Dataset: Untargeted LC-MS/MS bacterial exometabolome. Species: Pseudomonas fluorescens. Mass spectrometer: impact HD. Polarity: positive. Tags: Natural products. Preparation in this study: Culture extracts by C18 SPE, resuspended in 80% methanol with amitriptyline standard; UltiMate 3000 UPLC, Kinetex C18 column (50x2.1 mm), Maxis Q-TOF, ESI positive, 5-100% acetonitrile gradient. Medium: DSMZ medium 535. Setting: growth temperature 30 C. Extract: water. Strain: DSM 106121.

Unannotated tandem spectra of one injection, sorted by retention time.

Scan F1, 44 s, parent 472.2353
(70.0132, 42)
(83.0123, 12)
(83.9961, 22)
(101.0272, 15)
(102.0110, 26)
(115.0452, 36)
(118.0458, 14)
(180.0834, 53)
(181.0676, 80)
(183.0825, 48)
(183.1205, 21)
(198.0961, 52)
(199.0809, 24)
(208.0818, 89)
(209.0665, 55)
(211.0815, 19)
(211.1188, 15)
(226.0946, 100)
(227.0424, 24)
(227.0785, 24)
(229.0948, 60)
(243.0866, 36)
(244.0716, 29)
(244.1052, 12)
(247.1040, 14)
(261.0989, 26)
(338.1215, 20)
(341.1323, 29)
(344.1691, 17)
(355.1491, 47)
(357.1641, 15)
(358.1604, 75)
(359.1614, 13)
(454.2231, 79)
(455.2244, 28)
(472.2368, 13)

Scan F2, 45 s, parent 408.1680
(70.0132, 16)
(91.0077, 3)
(119.0089, 5)
(128.0683, 2)
(130.0114, 5)
(136.0386, 52)
(137.0421, 5)
(147.0089, 4)
(147.0413, 11)
(148.0250, 4)
(183.0836, 4)
(227.0792, 4)
(229.0945, 3)
(233.1056, 7)
(244.1073, 16)
(245.0913, 100)
(246.0945, 10)
(261.1021, 3)
(408.1679, 3)

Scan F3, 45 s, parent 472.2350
(70.0131, 35)
(83.0114, 14)
(83.9965, 18)
(102.0108, 29)
(115.0452, 23)
(118.0460, 16)
(180.0830, 60)
(181.0677, 89)
(182.0703, 11)
(183.0838, 47)
(183.1200, 11)
(198.0964, 35)
(199.0805, 23)
(208.0818, 100)
(209.0668, 59)
(211.0824, 17)
(211.1181, 11)
(226.0944, 60)
(227.0421, 13)
(227.0799, 28)
(229.0948, 69)
(230.0948, 12)
(243.0875, 26)
(244.0704, 22)
(247.1030, 14)
(261.0987, 20)
(337.1364, 11)
(338.1225, 20)
(341.1330, 19)
(344.1686, 18)
(355.1496, 46)
(356.1515, 11)
(357.1628, 11)
(358.1602, 47)
(454.2243, 85)
(455.2250, 22)

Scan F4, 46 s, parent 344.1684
(70.0133, 85)
(71.0154, 5)
(72.0294, 11)
(83.9962, 24)
(84.0319, 7)
(86.0490, 13)
(102.0115, 18)
(110.0282, 7)
(116.0298, 8)
(118.0453, 23)
(127.0479, 11)
(129.0637, 15)
(130.0132, 7)
(133.0228, 9)
(147.0406, 8)
(155.0473, 7)
(173.0970, 4)
(181.0679, 18)
(183.0838, 65)
(184.0849, 6)
(185.0637, 9)
(199.0805, 100)
(200.0831, 9)
(201.0965, 7)
(209.0667, 7)
(211.0831, 6)
(213.0618, 17)
(215.1133, 10)
(227.0783, 39)
(229.0944, 60)
(230.0903, 40)
(231.0906, 5)
(244.1072, 11)
(245.0892, 5)
(247.1051, 8)
(344.1697, 10)

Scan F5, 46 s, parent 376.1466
(70.0134, 37)
(83.9963, 35)
(86.0487, 27)
(87.9921, 6)
(102.0110, 40)
(104.0098, 7)
(110.0291, 10)
(129.0631, 6)
(130.0117, 7)
(132.0642, 19)
(132.9938, 11)
(139.0141, 7)
(141.0663, 6)
(150.0238, 24)
(154.0163, 6)
(155.0477, 7)
(156.0443, 7)
(157.0275, 6)
(166.0553, 6)
(181.0312, 32)
(181.0679, 100)
(182.0702, 7)
(183.0833, 7)
(197.1011, 8)
(199.0434, 21)
(199.0808, 10)
(201.0961, 25)
(209.0667, 42)
(212.0668, 6)
(216.0981, 16)
(217.0566, 23)
(227.0438, 5)
(229.0935, 7)
(245.0557, 6)
(247.0901, 49)
(294.1278, 5)

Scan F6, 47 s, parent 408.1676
(70.0132, 15)
(91.0075, 2)
(119.0086, 4)
(130.0124, 2)
(136.0386, 43)
(137.0421, 4)
(144.0447, 5)
(146.0248, 22)
(147.0089, 4)
(147.0399, 4)
(148.0255, 4)
(159.0588, 6)
(170.0286, 2)
(188.0417, 100)
(189.0451, 11)
(205.0707, 20)
(206.0736, 2)
(227.0800, 3)
(233.1056, 4)
(244.1073, 5)
(245.0913, 80)
(246.0944, 8)
(261.1018, 2)
(408.1684, 2)

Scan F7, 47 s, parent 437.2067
(86.0487, 12)
(110.0291, 57)
(111.0318, 3)
(116.0292, 2)
(146.0250, 4)
(147.0288, 3)
(156.0432, 100)
(157.0457, 8)
(169.0292, 3)
(169.1031, 5)
(188.0419, 17)
(189.0456, 15)
(190.0475, 2)
(197.1010, 3)
(205.0711, 3)
(206.0736, 4)
(227.0797, 3)
(244.1078, 2)
(269.1418, 3)
(391.1988, 4)
(419.1962, 2)
(437.2072, 30)

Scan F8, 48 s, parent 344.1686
(70.0132, 89)
(72.0298, 8)
(83.9960, 25)
(84.0329, 12)
(86.0486, 12)
(102.0110, 22)
(110.0290, 10)
(116.0300, 8)
(118.0458, 23)
(127.0484, 8)
(129.0645, 19)
(130.0134, 6)
(133.0237, 7)
(147.0419, 11)
(155.0480, 5)
(155.0837, 6)
(169.1020, 4)
(181.0678, 16)
(183.0833, 48)
(184.0867, 6)
(185.0647, 7)
(199.0806, 100)
(200.0847, 8)
(201.0925, 6)
(209.0663, 8)
(211.0830, 6)
(213.0610, 12)
(215.1136, 11)
(227.0793, 30)
(229.0955, 59)
(230.0916, 40)
(231.0870, 7)
(244.1094, 9)
(245.0911, 5)
(247.1065, 8)
(344.1690, 11)

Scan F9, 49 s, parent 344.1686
(70.0133, 91)
(71.0167, 4)
(72.0293, 7)
(83.9963, 13)
(84.0324, 9)
(86.0491, 11)
(102.0115, 19)
(110.0293, 9)
(116.0296, 7)
(118.0457, 18)
(127.0476, 4)
(129.0642, 16)
(130.0117, 7)
(133.0223, 6)
(138.0538, 3)
(141.0672, 4)
(181.0671, 12)
(183.0840, 60)
(184.0843, 5)
(185.0633, 3)
(199.0803, 100)
(200.0835, 10)
(201.0957, 6)
(209.0656, 6)
(211.0816, 9)
(213.0614, 9)
(215.1139, 10)
(227.0793, 33)
(228.0794, 4)
(229.0944, 54)
(230.0921, 33)
(231.0753, 9)
(244.1083, 6)
(245.0914, 4)
(247.1041, 7)
(344.1681, 9)

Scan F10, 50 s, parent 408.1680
(70.0134, 14)
(91.0084, 2)
(118.0246, 2)
(119.0087, 3)
(136.0387, 37)
(137.0425, 3)
(144.0451, 5)
(146.0248, 24)
(147.0100, 3)
(147.0369, 2)
(148.0249, 3)
(159.0586, 6)
(170.0291, 2)
(188.0420, 100)
(189.0455, 10)
(205.0710, 20)
(206.0745, 3)
(227.0795, 2)
(233.1052, 4)
(244.1072, 4)
(245.0916, 77)
(246.0952, 8)
(261.1023, 2)
(408.1675, 2)

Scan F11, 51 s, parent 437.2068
(70.0133, 4)
(83.9961, 3)
(86.0488, 12)
(110.0291, 53)
(111.0324, 4)
(116.0298, 5)
(141.0291, 2)
(146.0248, 5)
(147.0300, 3)
(156.0433, 100)
(157.0464, 7)
(169.0292, 2)
(169.1022, 19)
(188.0417, 17)
(189.0451, 18)
(190.0487, 2)
(197.1010, 10)
(205.0707, 4)
(206.0745, 3)
(227.0786, 11)
(244.1078, 2)
(269.1409, 3)
(326.1588, 4)
(391.2009, 3)
(419.1954, 3)
(437.2069, 31)

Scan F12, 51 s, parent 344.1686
(70.0133, 84)
(72.0292, 11)
(83.9969, 25)
(84.0332, 7)
(86.0486, 9)
(102.0110, 25)
(110.0291, 6)
(116.0299, 6)
(118.0459, 24)
(127.0489, 4)
(129.0639, 14)
(130.0126, 9)
(133.0223, 4)
(138.0555, 4)
(141.0658, 4)
(155.0486, 6)
(163.0436, 4)
(181.0679, 15)
(183.0835, 70)
(184.0822, 5)
(185.0631, 4)
(199.0806, 100)
(200.0839, 8)
(201.0970, 11)
(209.0668, 8)
(211.0834, 6)
(213.0618, 14)
(215.1147, 10)
(227.0793, 33)
(229.0948, 55)
(230.0921, 28)
(231.0765, 14)
(244.1071, 6)
(245.0921, 5)
(247.1068, 8)
(344.1690, 11)

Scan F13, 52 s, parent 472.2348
(70.0133, 23)
(83.0121, 13)
(83.9965, 17)
(101.0270, 6)
(102.0110, 26)
(118.0457, 14)
(129.0281, 5)
(180.0834, 57)
(181.0676, 93)
(182.0710, 11)
(183.0836, 45)
(184.0871, 6)
(191.0535, 5)
(198.0966, 12)
(199.0806, 23)
(208.0818, 100)
(209.0669, 56)
(210.0698, 8)
(211.0818, 8)
(226.0953, 17)
(227.0789, 23)
(229.0950, 60)
(230.0965, 8)
(243.0867, 5)
(244.0695, 5)
(247.1062, 10)
(310.1241, 5)
(337.1375, 9)
(338.1219, 22)
(344.1692, 19)
(355.1489, 43)
(356.1519, 9)
(358.1611, 9)
(454.2235, 94)
(455.2253, 24)
(472.2344, 7)

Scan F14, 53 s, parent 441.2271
(70.0134, 14)
(83.9962, 3)
(102.0114, 2)
(110.0293, 6)
(116.0298, 23)
(156.0431, 6)
(157.0468, 3)
(169.1023, 100)
(170.1056, 11)
(181.0679, 4)
(197.1010, 46)
(198.1037, 6)
(201.0966, 7)
(209.0666, 4)
(215.1140, 3)
(227.0791, 54)
(228.0818, 7)
(229.0944, 6)
(244.1073, 4)
(245.0921, 3)
(298.1600, 2)
(326.1570, 25)
(327.1598, 4)
(441.2268, 4)

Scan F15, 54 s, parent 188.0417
(91.0077, 22)
(103.0101, 2)
(115.0126, 35)
(116.0186, 8)
(117.0175, 19)
(118.0245, 100)
(119.0282, 8)
(128.0108, 3)
(141.0210, 2)
(142.0294, 28)
(143.0369, 78)
(144.0445, 32)
(146.0246, 36)
(147.0293, 2)
(155.0272, 4)
(170.0284, 10)

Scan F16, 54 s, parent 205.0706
(91.0078, 7)
(115.0132, 21)
(116.0175, 3)
(117.0176, 15)
(118.0247, 100)
(119.0281, 8)
(130.0269, 20)
(131.0326, 3)
(132.0430, 32)
(133.0463, 2)
(142.0292, 26)
(143.0369, 51)
(144.0449, 45)
(145.0485, 3)
(146.0248, 92)
(147.0281, 7)
(155.0265, 4)
(159.0591, 17)
(160.0434, 4)
(170.0290, 18)
(188.0417, 14)

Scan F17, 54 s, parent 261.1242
(83.0119, 4)
(83.9963, 100)
(84.9999, 5)
(86.0490, 68)
(87.0524, 3)
(96.0001, 3)
(98.9309, 5)
(102.0113, 7)
(110.0291, 52)
(111.0318, 2)
(114.0135, 6)
(116.9446, 3)
(130.0120, 22)
(132.0641, 17)
(142.0137, 24)
(143.0828, 4)
(152.0725, 9)
(156.0381, 4)
(167.0504, 6)
(169.0551, 9)
(170.0859, 7)
(195.0485, 6)
(197.1009, 3)
(198.0851, 27)
(199.0889, 2)
(227.0895, 6)
(244.0952, 8)

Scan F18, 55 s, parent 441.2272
(70.0134, 14)
(83.9963, 2)
(102.0113, 2)
(110.0286, 3)
(116.0299, 23)
(156.0437, 4)
(169.1021, 100)
(170.1055, 11)
(181.0682, 5)
(197.1009, 46)
(198.1039, 6)
(201.0969, 7)
(209.0664, 4)
(215.1141, 3)
(227.0789, 62)
(228.0820, 7)
(229.0943, 7)
(244.1075, 3)
(245.0910, 4)
(298.1595, 2)
(326.1568, 24)
(327.1596, 5)
(441.2277, 5)

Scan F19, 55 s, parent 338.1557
(70.0134, 7)
(83.9962, 39)
(86.0492, 13)
(98.0177, 3)
(102.0111, 35)
(110.0298, 3)
(112.0454, 19)
(115.0471, 4)
(120.0407, 9)
(130.0118, 48)
(131.0144, 2)
(140.0462, 5)
(148.0253, 32)
(149.0291, 3)
(157.0757, 16)
(175.0890, 2)
(181.0678, 4)
(195.0482, 4)
(197.1000, 3)
(199.0806, 16)
(209.0672, 3)
(213.0613, 3)
(226.0955, 3)
(227.0794, 13)
(241.0594, 16)
(241.1071, 44)
(242.0621, 3)
(242.1113, 5)
(244.1059, 3)
(258.1357, 56)
(259.0731, 7)
(259.1404, 5)
(269.1049, 16)
(285.1485, 6)
(286.1335, 100)
(287.1364, 12)

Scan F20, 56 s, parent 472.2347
(70.0132, 21)
(83.0123, 12)
(83.9963, 16)
(101.0262, 5)
(102.0114, 25)
(115.0458, 4)
(118.0457, 11)
(129.0277, 6)
(180.0835, 54)
(181.0678, 90)
(182.0702, 10)
(183.0835, 45)
(184.0863, 6)
(191.0524, 5)
(198.0968, 9)
(199.0808, 21)
(208.0821, 100)
(209.0665, 61)
(210.0698, 7)
(211.0815, 6)
(226.0947, 14)
(227.0797, 20)
(229.0951, 58)
(230.0974, 9)
(247.1071, 10)
(310.1240, 5)
(337.1375, 10)
(338.1217, 21)
(339.1255, 4)
(344.1692, 18)
(355.1492, 38)
(356.1517, 7)
(358.1595, 5)
(454.2238, 87)
(455.2250, 24)
(472.2365, 5)

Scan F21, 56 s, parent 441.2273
(70.0134, 14)
(83.9964, 3)
(110.0291, 3)
(116.0298, 23)
(156.0433, 3)
(169.1023, 100)
(170.1055, 10)
(181.0682, 5)
(197.1012, 47)
(198.1037, 5)
(201.0971, 6)
(209.0658, 4)
(227.0789, 54)
(228.0819, 8)
(229.0948, 7)
(244.1071, 3)
(245.0914, 4)
(298.1592, 2)
(308.1458, 2)
(326.1565, 21)
(327.1592, 4)
(441.2267, 4)

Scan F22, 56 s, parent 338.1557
(70.0133, 7)
(83.9963, 41)
(86.0487, 15)
(102.0112, 33)
(112.0454, 17)
(113.0295, 2)
(115.0453, 4)
(120.0404, 9)
(130.0121, 42)
(140.0444, 5)
(148.0251, 33)
(157.0749, 16)
(167.0504, 2)
(181.0669, 4)
(183.0841, 2)
(195.0480, 2)
(197.1016, 3)
(199.0805, 15)
(200.0849, 2)
(209.0675, 3)
(226.0934, 3)
(227.0796, 12)
(235.0857, 3)
(241.0607, 17)
(241.1076, 41)
(242.0630, 2)
(242.1096, 7)
(258.1351, 52)
(259.0719, 7)
(259.1385, 6)
(268.1215, 3)
(269.1055, 18)
(270.1069, 2)
(285.1486, 6)
(286.1338, 100)
(287.1353, 13)

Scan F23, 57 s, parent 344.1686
(70.0136, 74)
(71.0175, 4)
(72.0299, 10)
(83.9960, 22)
(84.0326, 15)
(86.0486, 11)
(95.0142, 5)
(96.9836, 4)
(102.0106, 16)
(110.0294, 48)
(116.0298, 14)
(118.0458, 23)
(129.0644, 23)
(133.0238, 8)
(141.0650, 9)
(143.0843, 4)
(155.0488, 4)
(155.0836, 5)
(156.0448, 4)
(181.0674, 14)
(183.0837, 56)
(184.0812, 5)
(199.0804, 100)
(200.0825, 6)
(201.0967, 10)
(209.0716, 11)
(210.0471, 4)
(211.0838, 9)
(213.0622, 8)
(215.1134, 11)
(227.0818, 32)
(229.0940, 60)
(230.0909, 22)
(231.0748, 15)
(247.1034, 6)
(344.1691, 9)

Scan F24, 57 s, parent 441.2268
(70.0133, 14)
(72.0295, 2)
(83.9963, 3)
(110.0294, 2)
(116.0297, 24)
(156.0436, 2)
(169.1021, 100)
(170.1050, 11)
(181.0676, 4)
(197.1009, 47)
(198.1036, 5)
(201.0961, 6)
(209.0666, 4)
(227.0789, 57)
(228.0818, 7)
(229.0940, 8)
(244.1068, 3)
(245.0925, 3)
(298.1595, 2)
(326.1563, 20)
(327.1591, 4)
(441.2263, 3)

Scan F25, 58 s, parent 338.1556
(70.0136, 8)
(83.9964, 41)
(84.9998, 2)
(86.0486, 12)
(102.0109, 33)
(110.0286, 3)
(112.0449, 20)
(115.0459, 4)
(120.0404, 9)
(130.0118, 44)
(140.0458, 7)
(148.0256, 35)
(157.0753, 16)
(167.0507, 2)
(181.0671, 5)
(183.0815, 2)
(195.0483, 3)
(197.1012, 3)
(199.0808, 14)
(213.0604, 3)
(215.1146, 4)
(226.0958, 5)
(227.0793, 11)
(235.0847, 3)
(241.0604, 19)
(241.1076, 44)
(242.1118, 5)
(258.1359, 57)
(259.0709, 6)
(259.1388, 7)
(269.1045, 17)
(270.1086, 3)
(285.1496, 6)
(286.1335, 100)
(287.1367, 14)
(312.1743, 3)

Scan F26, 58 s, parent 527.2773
(70.0133, 12)
(86.0486, 8)
(98.0150, 6)
(101.0271, 6)
(110.0291, 47)
(115.0454, 12)
(118.0460, 7)
(120.0401, 5)
(126.0166, 11)
(167.0855, 5)
(187.0426, 7)
(195.0847, 7)
(198.0969, 20)
(205.0900, 5)
(209.0762, 7)
(216.0741, 6)
(226.0950, 61)
(227.0906, 56)
(228.0931, 6)
(305.1462, 5)
(313.1360, 14)
(315.1512, 21)
(323.1565, 12)
(331.1523, 5)
(333.1623, 11)
(397.2102, 4)
(409.2096, 6)
(410.1989, 5)
(412.2094, 5)
(413.1979, 10)
(428.2067, 11)
(430.2219, 43)
(431.2254, 12)
(437.2081, 5)
(508.2464, 9)
(527.2788, 100)

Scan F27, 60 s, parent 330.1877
(70.0132, 22)
(83.9965, 4)
(84.0322, 3)
(84.9808, 3)
(86.0487, 13)
(98.0151, 2)
(103.0106, 4)
(104.0097, 2)
(104.9908, 5)
(105.0266, 5)
(107.0067, 2)
(110.0291, 11)
(116.0298, 3)
(120.0404, 41)
(121.0450, 2)
(130.0111, 3)
(130.0265, 2)
(131.0121, 4)
(132.0426, 6)
(134.0591, 6)
(144.0449, 9)
(149.0249, 18)
(150.0260, 3)
(155.0476, 4)
(162.0588, 26)
(163.0605, 3)
(166.0546, 9)
(183.1203, 4)
(199.0812, 4)
(208.0709, 5)
(211.1182, 2)
(217.0932, 100)
(218.0974, 10)
(246.0925, 3)
(264.1034, 7)
(292.1013, 3)

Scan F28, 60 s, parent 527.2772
(70.0133, 13)
(86.0487, 6)
(98.0159, 5)
(101.0269, 8)
(110.0292, 46)
(115.0447, 11)
(118.0459, 7)
(120.0404, 7)
(126.0166, 10)
(187.0425, 5)
(195.0850, 11)
(198.0961, 22)
(205.0908, 5)
(209.0751, 7)
(216.0736, 5)
(226.0950, 67)
(227.0904, 53)
(228.0938, 6)
(305.1443, 6)
(313.1340, 16)
(315.1506, 17)
(316.1364, 8)
(323.1567, 15)
(331.1445, 5)
(333.1624, 11)
(397.2114, 5)
(409.2092, 5)
(410.1957, 5)
(412.2097, 5)
(413.1966, 8)
(428.2084, 13)
(430.2216, 48)
(431.2243, 11)
(437.2088, 5)
(508.2525, 6)
(527.2784, 100)

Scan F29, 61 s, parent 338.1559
(70.0135, 7)
(83.9966, 47)
(84.9988, 3)
(86.0487, 15)
(102.0110, 42)
(110.0288, 3)
(112.0453, 18)
(115.0451, 4)
(120.0412, 12)
(130.0117, 48)
(131.0156, 3)
(140.0457, 6)
(148.0257, 36)
(149.0284, 3)
(157.0748, 17)
(176.9760, 2)
(181.0668, 5)
(195.0492, 3)
(199.0799, 15)
(209.0658, 3)
(213.0623, 3)
(226.0970, 3)
(227.0791, 11)
(235.0850, 3)
(241.0595, 20)
(241.1073, 48)
(242.0639, 3)
(242.1098, 7)
(258.1357, 60)
(259.0722, 6)
(259.1374, 7)
(268.1208, 4)
(269.1051, 19)
(285.1495, 6)
(286.1335, 100)
(287.1352, 15)

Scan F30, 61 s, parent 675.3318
(70.0134, 2)
(112.0451, 2)
(133.0227, 2)
(157.0675, 3)
(185.0630, 5)
(199.0795, 1)
(211.0812, 2)
(217.0566, 2)
(226.0939, 2)
(227.0784, 3)
(229.0961, 1)
(235.0697, 4)
(241.1078, 6)
(243.1116, 2)
(244.1075, 2)
(245.0546, 7)
(259.0719, 2)
(269.1039, 5)
(286.1333, 2)
(314.1214, 1)
(332.1310, 25)
(333.1346, 5)
(334.1390, 1)
(344.1318, 1)
(357.2004, 2)
(358.1587, 2)
(431.2074, 1)
(454.2216, 1)
(511.2466, 2)
(528.2726, 2)
(529.2582, 3)
(546.2844, 6)
(547.2869, 2)
(658.3076, 10)
(659.3073, 3)
(675.3328, 100)

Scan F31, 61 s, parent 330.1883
(70.0138, 23)
(71.0173, 3)
(83.9959, 6)
(84.0330, 4)
(86.0488, 15)
(98.0146, 2)
(102.0113, 2)
(103.0101, 4)
(104.0105, 2)
(104.9905, 5)
(105.0257, 3)
(110.0291, 12)
(116.0293, 2)
(120.0406, 33)
(129.0626, 3)
(130.0125, 4)
(131.0103, 4)
(132.0424, 4)
(132.9941, 2)
(134.0590, 6)
(144.0459, 5)
(149.0251, 21)
(150.0249, 4)
(155.0461, 3)
(162.0588, 22)
(163.0619, 2)
(166.0547, 8)
(183.1216, 3)
(199.0807, 5)
(208.0700, 4)
(211.1190, 2)
(217.0932, 100)
(218.0960, 9)
(246.0914, 3)
(264.1032, 5)
(292.1000, 2)

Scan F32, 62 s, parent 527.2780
(70.0136, 10)
(86.0489, 7)
(98.0153, 6)
(101.0276, 7)
(110.0291, 37)
(115.0459, 11)
(118.0459, 8)
(120.0413, 6)
(126.0162, 9)
(167.0857, 5)
(187.0423, 5)
(195.0853, 7)
(198.0963, 19)
(205.0907, 6)
(209.0759, 6)
(216.0722, 7)
(226.0950, 60)
(227.0909, 46)
(228.0947, 5)
(305.1469, 5)
(313.1349, 16)
(315.1516, 18)
(316.1388, 6)
(323.1563, 12)
(331.1485, 6)
(333.1635, 11)
(410.1942, 5)
(412.2121, 6)
(413.1973, 9)
(428.2061, 12)
(429.2090, 4)
(430.2220, 39)
(431.2257, 13)
(437.2095, 5)
(508.2465, 5)
(527.2791, 100)

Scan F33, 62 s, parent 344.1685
(70.0136, 90)
(71.0163, 6)
(72.0298, 9)
(83.9963, 32)
(84.0313, 13)
(84.9811, 9)
(86.0485, 18)
(102.0119, 22)
(110.0295, 60)
(116.0302, 7)
(118.0458, 23)
(126.0169, 7)
(129.0632, 27)
(130.0121, 7)
(133.0222, 6)
(141.0668, 6)
(156.0419, 7)
(157.0270, 6)
(169.0675, 7)
(169.1002, 6)
(181.0658, 16)
(183.0835, 59)
(198.0959, 6)
(199.0801, 100)
(200.0834, 13)
(201.0962, 11)
(209.0718, 9)
(211.0842, 6)
(215.1142, 9)
(227.0821, 37)
(229.0953, 66)
(230.0927, 17)
(231.0750, 13)
(244.1069, 8)
(247.1094, 6)
(344.1675, 10)

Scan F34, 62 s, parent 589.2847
(70.0130, 5)
(105.0220, 4)
(132.0643, 3)
(156.0442, 5)
(173.0975, 3)
(174.0578, 4)
(185.0268, 4)
(187.0787, 100)
(188.0811, 10)
(198.0593, 4)
(200.0282, 3)
(202.0556, 32)
(203.0399, 7)
(257.1011, 5)
(258.0899, 4)
(259.0818, 7)
(261.1249, 7)
(268.0735, 12)
(269.0619, 3)
(275.1164, 6)
(276.1015, 4)
(285.1012, 60)
(286.0866, 39)
(286.1582, 5)
(287.0870, 6)
(303.1139, 37)
(304.0990, 17)
(339.1527, 5)
(356.1790, 6)
(357.1638, 9)
(358.1581, 3)
(375.1777, 8)
(384.1778, 16)
(385.1643, 11)
(402.1895, 5)
(403.1741, 7)

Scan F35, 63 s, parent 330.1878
(70.0131, 24)
(83.9957, 4)
(84.0326, 3)
(86.0488, 14)
(98.0149, 2)
(104.9900, 5)
(105.0273, 2)
(110.0290, 10)
(120.0404, 17)
(130.0136, 2)
(132.0424, 4)
(132.9953, 2)
(134.0588, 4)
(144.0447, 4)
(149.0250, 18)
(150.0249, 3)
(155.0482, 4)
(156.0432, 2)
(162.0590, 10)
(166.0543, 4)
(183.1196, 3)
(199.0808, 4)
(208.0703, 2)
(217.0933, 100)
(218.0967, 11)
(264.1033, 3)
(292.1000, 2)

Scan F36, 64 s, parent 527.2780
(70.0129, 10)
(83.9966, 5)
(86.0486, 6)
(98.0153, 5)
(101.0263, 6)
(110.0294, 35)
(115.0454, 10)
(118.0455, 7)
(120.0404, 7)
(126.0159, 11)
(187.0426, 6)
(195.0858, 7)
(198.0961, 20)
(205.0909, 5)
(209.0755, 5)
(216.0730, 7)
(226.0947, 61)
(227.0907, 41)
(228.0959, 4)
(305.1453, 5)
(313.1345, 15)
(315.1507, 19)
(316.1386, 7)
(323.1568, 12)
(331.1469, 5)
(333.1629, 10)
(409.2108, 4)
(410.1938, 8)
(412.2084, 5)
(413.1948, 10)
(428.2075, 12)
(430.2221, 43)
(431.2249, 10)
(437.2088, 4)
(508.2466, 4)
(527.2793, 100)

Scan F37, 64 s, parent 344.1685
(70.0135, 86)
(72.0291, 18)
(83.9966, 24)
(84.0329, 20)
(86.0491, 21)
(96.9829, 8)
(102.0106, 23)
(110.0293, 57)
(116.0291, 16)
(118.0458, 24)
(125.0318, 15)
(129.0633, 38)
(130.0117, 8)
(133.0247, 7)
(156.0427, 9)
(163.0437, 7)
(167.0496, 10)
(181.0680, 17)
(183.0835, 61)
(183.1199, 8)
(184.0822, 9)
(199.0809, 100)
(200.0850, 13)
(201.0954, 12)
(209.0699, 12)
(211.0832, 8)
(215.1125, 13)
(227.0826, 30)
(229.0949, 52)
(229.1307, 20)
(230.0929, 21)
(231.0722, 13)
(237.0639, 8)
(239.1157, 30)
(309.1270, 20)
(344.1651, 9)

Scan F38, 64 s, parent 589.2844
(70.0128, 4)
(105.0229, 4)
(156.0437, 6)
(157.0271, 3)
(173.0982, 4)
(174.0560, 4)
(185.0273, 3)
(187.0790, 100)
(188.0821, 12)
(198.0601, 4)
(201.0958, 3)
(202.0559, 29)
(203.0397, 8)
(257.1000, 4)
(258.0884, 6)
(259.0834, 7)
(261.1250, 5)
(268.0734, 12)
(275.1158, 5)
(276.1012, 4)
(285.1016, 52)
(286.0864, 33)
(286.1577, 6)
(287.0882, 5)
(303.1137, 34)
(304.1003, 15)
(339.1534, 4)
(356.1816, 4)
(357.1656, 8)
(358.1648, 3)
(375.1770, 10)
(384.1779, 15)
(385.1619, 13)
(402.1903, 5)
(403.1732, 8)
(589.2791, 4)

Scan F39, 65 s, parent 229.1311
(69.0175, 2)
(70.0134, 35)
(72.0290, 4)
(83.9966, 5)
(84.9907, 2)
(86.0489, 53)
(113.0658, 6)
(116.0298, 100)
(117.0334, 7)
(141.0664, 5)
(183.0832, 3)

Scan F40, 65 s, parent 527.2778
(70.0131, 11)
(86.0486, 5)
(101.0268, 6)
(110.0292, 33)
(115.0456, 10)
(118.0459, 6)
(120.0409, 9)
(126.0157, 10)
(167.0867, 4)
(185.0261, 5)
(187.0423, 5)
(195.0845, 9)
(198.0965, 18)
(205.0927, 6)
(209.0765, 6)
(216.0735, 5)
(226.0946, 58)
(227.0913, 45)
(228.0924, 4)
(313.1357, 15)
(315.1519, 17)
(316.1401, 5)
(323.1561, 10)
(331.1452, 6)
(333.1625, 9)
(409.2066, 4)
(410.1953, 6)
(412.2090, 5)
(413.1953, 10)
(428.2076, 11)
(430.2215, 45)
(431.2242, 9)
(437.2070, 4)
(508.2493, 7)
(509.2620, 4)
(527.2792, 100)
